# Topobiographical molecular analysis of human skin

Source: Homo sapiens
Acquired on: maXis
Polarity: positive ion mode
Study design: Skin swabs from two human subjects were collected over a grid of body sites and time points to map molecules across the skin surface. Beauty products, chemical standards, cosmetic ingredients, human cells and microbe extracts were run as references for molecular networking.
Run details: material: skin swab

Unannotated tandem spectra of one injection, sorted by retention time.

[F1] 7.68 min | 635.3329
105.1000 827
106.1022 723
123.1278 689
177.2017 827
201.2384 792
223.2688 758
233.2241 689
275.2505 758
417.4570 999
619.8451 723

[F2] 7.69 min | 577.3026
105.0979 332
133.1691 131
177.2007 999
221.2781 172
252.3192 111
377.4298 209
459.0795 176
562.7659 135
571.2792 119
571.7571 131

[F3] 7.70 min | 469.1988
105.0980 801
123.1188 213
177.2014 999
257.2323 308
379.3467 391
427.4675 790
428.4704 281
449.6678 228
450.6717 551
466.7026 410

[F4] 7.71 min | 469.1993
105.0994 251
177.2019 852
257.2303 162
273.2024 180
361.3222 276
427.4690 999
428.4716 347
449.6669 359
450.6652 224
466.7034 305

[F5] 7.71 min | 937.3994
123.1587 766
177.2046 799
318.9267 999
361.3505 833
470.4988 833
486.0033 866
493.0789 866
535.5840 799
577.6602 999
578.6821 899

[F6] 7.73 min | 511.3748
105.0978 300
175.2225 349
177.2011 699
202.2486 245
203.2374 144
248.2842 643
249.2881 186
266.3052 999
267.3108 255
505.1934 163

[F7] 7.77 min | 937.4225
177.0890 111
378.1927 47
441.2100 113
537.3730 49
545.2332 125
695.3624 65
817.3985 477
818.4033 270
819.4033 87
937.4191 999

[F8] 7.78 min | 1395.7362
177.0898 795
201.1113 999
255.1573 290
273.1681 519
377.1940 862
401.2146 871
473.2721 365
577.3011 227
601.3178 215
1395.7323 402

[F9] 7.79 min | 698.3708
177.0894 999
178.0937 222
201.1111 554
255.1570 175
273.1697 365
365.1331 498
377.1947 596
378.1996 199
401.2159 669
402.2147 182

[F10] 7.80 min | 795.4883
215.1261 21
337.1016 19
342.2699 16
455.2242 17
523.2847 22
577.3064 26
669.3437 21
792.5444 19
793.3812 21
795.4857 999

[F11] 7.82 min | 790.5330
101.0588 306
111.0428 315
129.0530 302
215.1245 269
341.2667 248
415.2310 315
755.4961 229
773.5036 501
774.5084 297
790.5322 999

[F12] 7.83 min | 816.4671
105.0320 212
111.0430 177
177.0899 523
377.1934 144
471.2709 133
577.3010 999
578.3040 231
599.2797 140
617.2920 197
799.4373 340

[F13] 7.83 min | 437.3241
98.9809 173
128.0608 98
225.2592 90
230.1975 98
251.0457 275
324.3020 110
325.2824 169
329.2098 94
435.3109 150
437.3243 999

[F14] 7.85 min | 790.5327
111.0434 468
129.0526 191
215.1264 160
415.2317 234
755.4911 156
772.5914 165
773.5082 276
774.5003 196
788.6083 999
790.5286 543

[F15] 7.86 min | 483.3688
107.0845 159
185.1530 76
189.1121 150
228.1268 104
321.2894 62
435.3542 83
436.3605 110
441.2026 76
481.3470 62
483.3658 999

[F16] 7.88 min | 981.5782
111.0414 57
129.0547 47
257.1711 57
509.2661 43
549.3376 45
695.4102 42
763.4556 43
909.5089 52
977.6265 48
981.5771 999

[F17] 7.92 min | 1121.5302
177.0891 107
377.1944 79
545.2345 105
745.3412 84
746.3425 61
799.3950 63
999.4960 79
1117.5789 54
1119.5228 89
1121.5289 999

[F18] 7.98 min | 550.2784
105.0323 126
111.0423 71
177.0900 999
178.0934 135
201.1103 172
228.1333 41
328.1874 61
377.1947 150
401.2155 84
473.2739 40

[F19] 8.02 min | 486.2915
405.3606 29
486.2888 999

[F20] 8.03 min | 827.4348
105.0314 40
177.0905 110
365.1340 100
485.2863 999
486.2890 273
487.2901 70
577.2993 144
813.4575 93
823.4757 37
825.4783 39

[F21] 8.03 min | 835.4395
105.0323 195
177.0905 240
201.1107 112
485.2844 431
486.2829 269
599.2809 253
600.2839 159
617.2933 272
618.2995 93
835.4367 999

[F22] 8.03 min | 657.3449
177.0976 500
218.1283 266
269.2511 266
295.1164 277
377.1895 477
419.2762 289
422.7395 311
639.5084 355
641.4389 277
655.3478 999

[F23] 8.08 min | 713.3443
105.0318 67
111.0425 73
177.0903 128
178.0936 38
353.2991 53
365.1348 58
377.1949 61
399.1766 57
417.1881 50
713.3402 999

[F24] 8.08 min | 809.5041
111.0435 27
301.2054 37
469.2386 92
509.3051 63
537.3038 37
683.3516 29
684.3576 28
724.4466 29
806.5960 30
809.4998 999

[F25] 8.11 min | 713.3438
105.0321 187
177.0888 255
337.1075 110
354.3013 48
365.1346 78
377.1905 76
379.2029 94
399.1753 89
417.1867 51
713.3420 999

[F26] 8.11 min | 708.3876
105.0331 150
123.0450 99
177.0899 253
229.0648 85
365.1351 790
366.1381 125
377.1943 999
378.2001 177
497.2620 101
691.3542 160

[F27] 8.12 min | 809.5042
177.0910 16
377.1954 18
459.3237 16
469.2426 23
509.3081 19
537.3000 17
577.3716 15
806.5394 22
807.5252 19
809.5018 999

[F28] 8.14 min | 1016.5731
177.0895 916
201.1106 432
255.1569 278
377.1952 300
777.4030 620
778.4065 363
799.3846 999
817.3973 475
999.5439 416
1016.5666 342

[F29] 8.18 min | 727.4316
141.1619 65
223.1450 117
227.1275 42
337.1013 59
363.3020 70
364.3058 36
365.1336 999
366.1354 356
471.2545 51
725.3234 36

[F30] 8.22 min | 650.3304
177.0898 999
178.0914 153
201.1082 206
273.1671 112
327.2515 329
337.1041 287
377.1957 539
378.1985 129
647.4454 193
648.4570 175

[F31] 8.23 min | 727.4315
141.1628 102
223.1433 101
363.3023 107
364.3053 35
365.1351 999
366.1373 270
367.1415 51

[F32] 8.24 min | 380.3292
99.1161 121
140.9456 57
141.1632 999
142.1636 202
145.0999 111
149.0231 83
223.1448 396
224.1530 98
363.3030 190
364.3056 72

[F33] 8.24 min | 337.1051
111.1187 25
116.0555 26
133.0805 29
151.0944 26
192.1353 25
335.1162 34
335.1719 49
335.2115 26
335.2618 40
337.1028 999

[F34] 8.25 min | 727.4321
141.1624 136
223.1438 93
363.2998 129
364.3005 31
365.1343 999
366.1367 251
367.1403 38
725.5926 34

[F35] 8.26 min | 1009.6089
111.0429 33
129.0550 37
669.3407 38
737.4027 49
883.4582 49
911.6323 34
912.6378 37
1005.6580 66
1007.6466 40
1009.6070 999

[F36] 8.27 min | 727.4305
141.1635 98
223.1435 138
363.2986 101
364.3036 50
365.1344 999
366.1380 265

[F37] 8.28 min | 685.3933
105.0312 84
177.0891 58
178.0914 33
227.1286 38
325.1676 34
377.1857 39
415.2331 32
603.4458 33
683.3746 36
685.3909 999

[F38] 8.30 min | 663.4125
105.0336 166
123.0431 79
177.0895 999
178.0922 110
341.2669 741
342.2689 136
377.1931 569
378.1990 154
505.2440 92
541.3730 157

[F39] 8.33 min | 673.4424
207.1030 55
273.1714 126
279.0828 55
297.0931 80
313.1583 82
353.1581 58
393.1252 119
395.2687 67
533.2791 61
673.4390 999

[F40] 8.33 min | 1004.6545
111.0426 296
112.0454 153
129.0533 387
197.1159 217
215.1241 560
341.2669 146
429.2517 133
923.5258 204
987.6411 187
1004.6484 999

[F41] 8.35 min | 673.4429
111.0423 59
175.0114 53
273.1720 121
279.0897 88
313.1611 227
353.1591 59
393.1212 84
533.2779 64
671.5015 71
673.4401 999

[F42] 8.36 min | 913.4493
111.0413 70
177.0901 167
183.1004 60
345.1350 81
578.2975 87
599.2806 369
600.2856 137
617.2937 93
618.2991 61
913.4421 999

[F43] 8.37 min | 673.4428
111.0424 89
175.0137 115
233.0747 95
295.1525 161
312.3281 82
313.1599 243
353.1574 76
393.1293 65
671.4145 68
673.4413 999

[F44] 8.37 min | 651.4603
101.0589 75
111.0434 82
153.0319 103
183.1033 82
201.1108 93
273.1680 999
274.1714 310
493.2835 138
633.4523 277
634.4501 150

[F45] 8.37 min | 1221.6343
177.0885 125
377.1955 63
999.4902 519
1000.4933 424
1001.4955 113
1017.4990 155
1018.5081 115
1081.4803 129
1082.4691 67
1221.6294 999

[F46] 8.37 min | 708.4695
127.1212 112
177.0872 130
231.2151 105
337.1022 159
365.1333 999
366.1360 252
367.1327 112
689.5079 130
705.3646 115
708.4673 570

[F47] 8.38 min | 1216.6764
177.0893 664
201.1120 557
255.1587 628
377.1934 598
401.2118 302
999.4863 999
1000.4882 395
1081.4769 254
1199.6444 350
1216.6787 649

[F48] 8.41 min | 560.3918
138.0595 88
149.1310 70
236.1233 73
241.0768 70
257.1011 202
266.1516 73
267.0795 82
417.1944 73
558.3801 290
560.3902 999

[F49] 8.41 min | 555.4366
163.1091 144
190.1207 127
199.0581 220
208.1323 125
236.1263 243
252.1210 206
254.1371 999
255.1394 243
364.2415 102
366.2617 140

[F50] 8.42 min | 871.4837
105.0312 56
111.0434 47
177.0893 73
201.1121 46
477.3243 42
495.2896 68
545.2427 48
549.3398 41
560.3937 60
871.4804 999

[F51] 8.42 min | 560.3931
161.0560 100
163.1056 96
171.0042 74
179.0735 64
197.0852 70
255.1372 74
257.1017 164
369.2297 123
558.3694 113
560.3907 999

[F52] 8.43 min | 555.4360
162.1247 127
181.0449 210
190.1202 120
199.0591 253
236.1262 484
237.1298 104
254.1381 999
255.1435 158
366.2613 345
367.2628 107

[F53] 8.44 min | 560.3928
107.0509 59
151.1080 94
236.1232 61
239.0888 105
254.1368 59
323.3060 98
480.5830 61
489.3527 112
557.3400 101
560.3913 999

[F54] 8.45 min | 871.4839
327.2537 71
345.1276 56
377.1844 64
399.1741 63
419.3084 56
545.2308 71
560.3842 56
696.4312 60
867.5238 64
871.4813 999

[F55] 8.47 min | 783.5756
393.2962 999
394.2993 222
395.2995 42
413.2634 441
414.2671 142

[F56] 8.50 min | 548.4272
115.1104 169
173.1528 430
177.0894 231
295.2256 349
533.4520 176
539.9086 973
540.4127 658
540.9128 235
542.3914 272
548.4295 999

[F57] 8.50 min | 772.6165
283.2574 108
337.1000 116
365.1384 149
399.2939 82
425.3439 82
441.2007 90
519.3448 80
755.5886 249
756.6043 144
772.6135 999

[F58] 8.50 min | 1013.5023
105.0323 255
111.0418 142
177.0902 693
297.0454 118
399.1739 161
417.1884 144
497.1568 147
599.2835 178
617.2969 135
1013.4952 999

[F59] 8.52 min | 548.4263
117.0884 169
173.1509 391
177.0872 194
231.1945 169
299.2444 164
539.9125 646
540.4140 265
542.3884 270
542.8906 199
548.4250 999

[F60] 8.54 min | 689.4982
177.0913 42
278.2181 40
295.1502 37
313.1617 44
355.2846 41
377.1948 48
686.5583 47
687.4587 100
687.5321 42
689.4958 999

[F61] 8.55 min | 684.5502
123.1140 229
277.2173 242
295.2257 430
337.2691 279
355.2821 326
631.4897 293
649.4986 212
667.5323 484
668.5418 222
684.5587 999

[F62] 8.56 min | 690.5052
141.1107 209
177.0887 591
309.2842 108
313.1649 115
355.2830 429
377.1964 348
677.4252 193
687.4587 338
688.4663 240
690.5004 999

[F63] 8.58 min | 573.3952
147.0454 176
227.1950 159
299.2215 534
337.1060 121
337.1352 125
537.4340 142
571.3654 146
571.4142 142
571.4321 151
573.3952 999

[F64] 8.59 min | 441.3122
135.1179 37
142.1636 42
175.0140 999
176.0193 136
178.0880 40
193.0222 83
255.1712 40
301.1530 44
399.3013 56
424.4417 51

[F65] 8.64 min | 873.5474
175.0126 112
423.1971 240
429.3760 57
473.2705 62
495.2532 312
496.2595 66
513.2664 274
514.2708 83
733.3936 140
873.5461 999

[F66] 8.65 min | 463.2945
133.0821 50
176.0180 54
195.1204 126
337.1454 142
355.1661 50
445.3688 75
447.4035 494
448.4054 117
461.3557 56
463.2917 999

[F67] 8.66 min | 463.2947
133.0824 50
175.0121 48
176.0218 51
177.1082 68
195.1219 162
323.1370 95
447.4012 717
448.4063 174
449.4082 47
463.2929 999

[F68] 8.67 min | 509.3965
98.9821 190
105.0338 205
131.1048 304
177.0902 999
178.0919 226
243.0991 336
369.2388 450
369.3002 226
370.2420 219
509.3940 713

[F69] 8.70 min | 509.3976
98.9833 185
131.1050 501
141.1617 382
145.1199 201
239.1399 387
243.0992 392
369.2362 604
379.2948 207
383.2527 220
509.3952 999

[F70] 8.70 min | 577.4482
115.1107 155
173.1512 275
269.7167 109
298.7363 159
568.9312 598
569.4340 555
569.9426 282
571.4097 120
571.9131 128
577.4475 999

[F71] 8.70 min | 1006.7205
95.0835 128
121.0996 147
277.2156 138
291.1916 189
309.2768 176
335.2156 123
645.4613 117
685.4644 145
699.4352 310
1006.7170 999

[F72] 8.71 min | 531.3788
209.1130 75
251.0648 40
265.0789 48
391.2322 40
493.3865 81
494.3923 90
511.3964 41
515.4379 43
529.3385 54
531.3781 999

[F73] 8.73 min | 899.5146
111.0422 39
177.0890 115
399.1724 46
464.2889 43
523.3243 49
545.2346 61
577.3730 40
777.4745 48
895.5621 37
899.5125 999

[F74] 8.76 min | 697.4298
105.0307 54
109.1034 38
177.0890 64
211.1553 38
261.1052 39
263.0437 39
353.3024 43
354.3010 49
377.1907 46
697.4263 999

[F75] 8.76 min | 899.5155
177.0907 83
283.2563 60
355.2835 39
523.3224 45
545.2298 36
777.4795 36
896.5756 48
896.7350 60
897.7352 67
899.5099 999

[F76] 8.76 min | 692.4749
177.0901 999
178.0917 165
335.2911 235
353.3019 318
354.3048 144
377.1921 162
378.2041 167
463.3315 117
553.4031 119
692.4788 201

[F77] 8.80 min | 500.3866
175.0140 999
176.0172 90
177.0906 47
193.0245 90
315.1698 230
316.1803 85
455.3243 147
456.3258 53

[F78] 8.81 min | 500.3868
175.0148 999
176.0169 66
177.0206 51
193.0262 53
315.1703 234
316.1729 47
455.3265 107
456.3291 50

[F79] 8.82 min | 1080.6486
105.0314 205
111.0426 255
177.0883 531
183.1001 187
201.1096 200
341.2654 712
377.1954 396
401.2134 196
709.4080 185
1080.6465 999

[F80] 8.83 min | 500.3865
175.0140 999
176.0174 65
193.0249 42
315.1695 271
316.1721 56
455.3233 109
456.3305 34

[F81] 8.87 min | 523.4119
124.9975 79
145.1213 243
243.0973 921
244.1005 90
383.2545 999
384.2628 185
479.3175 212
480.3279 88
521.2128 652
523.4097 689

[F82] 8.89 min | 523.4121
101.0953 41
145.1216 143
243.0971 642
244.1030 89
383.2544 999
384.2568 207
478.3086 44
479.3175 51
521.2149 212
523.4102 508

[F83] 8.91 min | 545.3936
124.1265 23
146.9867 33
185.1141 123
265.0795 124
297.2839 36
405.2379 43
477.3104 71
479.3144 28
543.3850 39
545.3922 999

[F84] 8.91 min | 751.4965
111.0423 45
267.1496 61
273.1723 68
311.2885 50
337.1011 151
442.2038 49
495.2517 49
749.4955 50
749.5560 46
751.4977 999

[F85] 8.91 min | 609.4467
173.1521 234
597.9537 243
598.4539 261
600.4324 165
606.4003 175
606.4669 796
606.9701 720
607.4170 999
607.4690 533
609.4457 986

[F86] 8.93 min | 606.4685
115.1114 56
173.1520 109
225.0743 100
493.2784 105
545.3815 57
597.9548 227
598.4551 185
598.9583 66
600.4340 53
606.4670 999

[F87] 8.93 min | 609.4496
115.1095 193
173.1517 163
597.9525 312
598.4542 292
606.4064 257
606.4662 835
606.9700 953
607.4138 381
607.4718 404
609.4465 999

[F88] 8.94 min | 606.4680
173.1507 163
207.0656 99
225.0744 309
433.2556 148
545.3791 348
597.9528 235
598.4542 149
598.9536 164
600.9344 118
606.4666 999

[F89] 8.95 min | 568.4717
145.1227 150
183.0957 80
243.0978 75
279.1905 106
293.1767 132
295.1875 201
383.2527 289
523.4099 999
524.4118 321
525.4118 149

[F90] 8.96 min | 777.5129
129.0535 41
173.1523 61
231.1946 61
233.1733 60
337.3076 43
338.3145 44
441.2119 37
774.5184 50
775.5397 34
777.5122 999

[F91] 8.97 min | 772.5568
111.0417 386
273.1683 501
337.3096 999
401.2146 905
473.2698 293
537.4098 311
737.5176 257
755.5300 435
756.5290 269
772.5541 522

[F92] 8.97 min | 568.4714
98.9834 84
145.1218 70
243.0963 100
293.1750 124
295.1870 124
383.2534 249
383.3248 80
441.3093 68
523.4116 999
524.4130 461

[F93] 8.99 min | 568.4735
98.9822 67
136.1158 62
279.1976 124
289.0596 74
383.2549 239
411.3635 78
441.2885 67
523.4120 999
524.4157 198
525.4156 117

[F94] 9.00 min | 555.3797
105.0324 249
106.0345 49
177.0897 999
178.0942 124
415.2294 31

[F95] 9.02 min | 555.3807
105.0326 215
177.0895 999
178.0938 158

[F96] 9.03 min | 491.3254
175.0141 57
176.0151 29
179.0179 26
196.9932 29
327.2504 100
337.1476 77
351.1649 48
449.3778 26
489.3971 37
491.3249 999

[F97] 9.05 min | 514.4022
105.0319 104
175.0131 999
177.0891 257
181.0483 158
195.1348 89
255.1204 437
315.1687 205
329.1880 109
377.1946 79
469.3383 120

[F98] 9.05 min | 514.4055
105.0336 136
109.0649 195
175.0143 999
177.0894 323
181.0484 259
199.0582 213
255.1217 546
315.1738 114
329.1874 153
469.3443 200

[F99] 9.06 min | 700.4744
107.0860 72
228.1361 113
246.1461 130
256.1336 170
309.2744 208
310.2707 83
377.1939 108
416.2025 149
529.3060 72
700.4752 999

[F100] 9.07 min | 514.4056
105.0325 213
175.0142 999
177.0900 563
181.0476 416
199.0590 599
255.1214 880
256.1241 176
315.1681 307
329.1883 184
469.3413 265

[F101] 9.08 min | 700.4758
146.0670 55
173.0618 54
228.1330 65
243.1744 63
256.1290 76
309.2751 125
396.2345 54
416.2019 56
697.5890 65
700.4752 999

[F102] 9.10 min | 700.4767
228.1406 171
233.0752 98
246.1465 169
302.1384 74
309.2754 201
310.2853 88
320.1498 159
395.2219 74
417.2178 109
700.4734 999

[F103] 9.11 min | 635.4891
115.1099 85
117.0896 41
173.1521 104
283.2621 86
626.9763 109
627.4746 123
627.9720 54
629.4498 42
633.4319 43
635.4865 999

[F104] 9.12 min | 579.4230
177.0881 85
299.7331 90
331.2368 77
349.3417 75
383.2543 147
384.2599 75
537.4294 224
538.4263 95
577.3622 324
579.4203 999

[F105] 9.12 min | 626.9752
173.1509 268
177.0879 155
231.1946 217
243.1736 142
411.3595 206
613.4662 171
623.4373 999
624.4457 434
625.4518 228
626.9747 372

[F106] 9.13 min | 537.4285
145.1208 327
221.1535 123
239.1624 133
243.0968 764
383.2529 526
384.2528 89
397.2715 485
398.2699 140
535.4250 128
537.4253 999

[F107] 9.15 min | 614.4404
101.0601 235
111.0429 221
129.0532 262
255.1924 440
327.2509 424
341.2652 444
473.3067 375
599.4507 659
600.4573 226
614.4407 999

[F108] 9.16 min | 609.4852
105.0691 239
141.1119 353
147.1178 227
202.1207 262
204.1381 345
276.1214 772
277.1255 208
294.1326 983
350.1938 999
607.4279 215

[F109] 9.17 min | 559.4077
141.1156 98
185.1132 397
197.0803 102
239.1761 95
247.0663 135
262.1161 95
265.0800 292
391.1380 102
557.4047 117
559.4091 999

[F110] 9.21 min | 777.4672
105.0325 65
177.0891 121
375.1160 87
377.1927 76
399.1774 126
417.1876 236
418.1909 109
497.1533 120
637.3095 88
777.4650 999

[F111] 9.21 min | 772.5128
105.0326 146
111.0426 87
177.0900 349
377.1944 999
378.1950 158
417.1885 181
497.1502 90
615.3306 115
755.4853 401
756.4857 253

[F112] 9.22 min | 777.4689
105.0331 102
175.0121 72
177.0911 71
377.1930 102
378.1971 66
399.1764 131
400.1800 59
417.1894 239
497.1543 80
777.4655 999

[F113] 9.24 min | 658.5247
307.2617 103
309.2759 414
310.2775 106
365.1334 121
401.2249 392
411.3633 290
538.4474 106
656.0038 118
656.4980 103
658.5209 999

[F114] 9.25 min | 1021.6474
549.3439 53
695.3943 58
749.4474 97
895.4991 78
896.5021 73
1016.6887 44
1017.6871 66
1018.2193 36
1018.6948 43
1021.6439 999

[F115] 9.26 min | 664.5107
115.1135 153
117.0880 151
173.1538 206
233.1740 127
365.1355 172
656.4918 167
661.4565 137
661.5139 192
662.5211 141
664.5079 999

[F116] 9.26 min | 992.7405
133.1018 182
145.1016 204
147.0455 159
277.2111 301
335.2271 386
342.2068 170
663.4772 193
685.4657 590
989.7350 176
992.7368 999

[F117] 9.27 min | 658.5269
231.1921 172
233.1733 116
283.2576 226
309.2750 202
365.1328 116
401.2262 256
411.3602 232
412.3614 265
655.4471 116
658.5229 999

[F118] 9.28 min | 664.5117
115.1101 49
117.0891 70
173.1508 60
365.1344 79
655.9952 57
656.4963 111
657.0013 70
658.4808 68
661.4645 56
664.5101 999
